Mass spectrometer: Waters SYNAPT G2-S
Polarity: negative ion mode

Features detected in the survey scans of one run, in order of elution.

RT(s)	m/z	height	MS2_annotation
42	154.062	3.3e3
46	149.045	5.3e4
46	131.035	6.9e3
46	300.037	5.3e3
46	101.024	3.4e3
46	260.871	3.3e3
51	191.019	9.8e5	Citric acid, C6H8O7 [M-H]-
51	111.009	5.6e5
51	129.019	6.0e4
51	254.979	1.4e4
51	147.029	9.0e3
51	125.024	8.7e3
51	268.994	6.0e3
51	175.024	5.6e3
51	216.032	5.5e3
51	142.050	4.0e3
51	133.050	3.6e3
51	124.007	3.5e3
54	167.021	1.8e5	C5H3N4O3-
54	216.908	4.0e4
54	194.926	6.4e3
54	190.965	5.1e3
54	243.060	4.1e3
54	218.904	3.4e3
54	202.071	3.4e3
59	310.965	2.1e4
59	381.024	7.0e3
59	430.912	5.2e3
59	353.991	3.6e3
63	227.995	7.3e4	C8H6NO5S-
63	405.021	3.2e4
63	332.947	1.1e4
63	347.942	4.0e3
63	220.974	3.6e3
66	128.035	8.3e3
66	148.040	4.4e3
66	387.011	4.1e3
71	222.990	7.7e4
71	204.980	2.2e4	C6H5O6S-
71	189.039	2.0e4
71	218.995	1.6e4
71	302.048	1.0e4
71	240.049	9.7e3
71	338.083	8.0e3
71	342.040	6.8e3
71	176.979	6.5e3
71	180.065	4.2e3
75	260.021	1.3e5	C9H10NO6S-
75	214.016	2.8e4
75	282.002	2.7e4
75	263.020	1.2e4
75	197.067	1.1e4
75	365.130	8.0e3
75	190.964	6.3e3
75	329.083	5.2e3
75	117.019	5.1e3
75	379.967	4.8e3
75	418.103	3.7e3
75	191.001	3.3e3
79	192.980	3.3e4
79	147.029	7.6e3
83	324.068	3.1e4
83	328.041	1.3e4
83	343.062	1.1e4
83	205.034	9.6e3
83	188.985	8.5e3
83	232.026	5.2e3
83	168.029	4.8e3
88	188.001	2.8e4	C6H6NO4S-
88	280.025	9.9e3
88	161.045	6.7e3
88	167.034	5.4e3
88	365.044	4.7e3
88	166.013	3.5e3
91	182.044	4.1e4
91	138.056	2.4e4
91	197.044	2.3e4
91	180.052	2.1e4
91	142.051	7.4e3
91	144.066	6.7e3
91	137.024	6.3e3
95	319.063	7.2e4
95	258.005	2.4e4	C9H8NO6S-
95	230.047	2.1e4
95	215.102	1.8e4
95	341.044	6.4e3
95	439.010	3.6e3
99	181.036	4.8e5
99	138.031	2.1e4
99	383.114	1.9e4
99	300.984	5.3e3
99	219.076	4.1e3
103	274.000	4.4e4	C9H8NO7S-
103	379.155	1.0e4
103	310.112	8.5e3
103	382.095	7.9e3
103	315.068	5.8e3
103	141.019	4.1e3
103	202.071	3.8e3
103	299.032	3.7e3
103	246.042	3.6e3
108	165.041	3.2e5	C6H5N4O2-
108	233.011	6.9e4	C8H9O6S-
108	225.087	2.0e4
108	197.044	1.5e4
108	264.052	1.0e4
108	359.051	8.1e3
108	291.015	5.4e3
108	153.055	4.7e3
111	230.011	1.3e5
111	343.063	5.4e4
111	338.084	4.9e4
111	246.006	4.1e4
111	329.084	3.5e4
111	168.030	2.5e4
111	357.078	2.2e4
111	249.005	2.0e4
111	220.975	1.4e4
111	279.096	1.2e4
111	166.050	9.9e3
111	301.054	9.3e3
111	245.112	8.4e3
111	243.990	7.8e3
111	147.066	7.1e3
111	249.060	7.0e3
111	355.084	5.7e3
111	393.134	5.0e3
111	368.094	4.7e3
111	173.081	4.2e3
111	366.079	4.0e3
111	124.040	3.9e3
111	333.078	3.7e3
111	169.050	3.4e3
111	191.055	3.4e3
116	195.051	5.0e5	C7H7N4O3-
116	227.996	4.1e5	C8H6NO5S-
116	206.996	2.7e5
116	278.068	1.2e5
116	167.035	9.6e4
116	218.995	7.3e4	C7H7O6S-
116	260.021	5.4e4
116	303.069	4.6e4
116	148.040	3.7e4
116	393.099	3.0e4
116	377.140	2.7e4
116	232.975	2.5e4
116	328.064	9.0e3
116	307.100	7.3e3
116	354.078	5.7e3
116	131.035	5.5e3
116	127.040	4.9e3
116	264.089	3.8e3
120	246.990	4.5e5	C8H7O7S-
120	324.069	1.7e5
120	356.094	7.2e4
120	152.011	1.8e4
120	389.103	1.4e4
120	123.045	1.2e4
120	160.040	9.7e3
120	415.119	9.5e3
120	340.065	8.2e3
120	277.036	6.4e3
120	343.099	6.2e3
120	145.062	6.0e3
120	147.032	4.7e3
120	401.103	4.1e3
120	391.119	3.6e3
123	375.125	7.1e5
123	204.980	3.5e5
123	194.045	2.9e5
123	361.146	2.2e5
123	137.024	1.6e5
123	150.056	9.8e4
123	247.026	6.7e4
123	125.024	3.4e4
123	363.160	1.7e4
123	284.122	1.4e4
123	399.088	1.1e4
123	227.102	1.0e4
123	288.052	8.5e3
123	413.103	8.4e3
123	162.022	8.4e3
123	417.170	6.6e3
123	229.117	5.8e3
123	145.050	4.6e3
123	373.074	4.5e3
123	123.009	4.3e3
123	429.098	3.8e3
128	188.986	1.7e6	C6H5O5S-
128	109.030	2.4e5
128	313.053	1.1e5
128	305.031	6.9e4
128	371.093	5.6e4
128	300.016	5.5e4
128	121.030	5.0e4
128	303.015	4.3e4
128	317.030	4.0e4
128	304.083	3.5e4
128	369.024	2.9e4
128	277.000	2.9e4
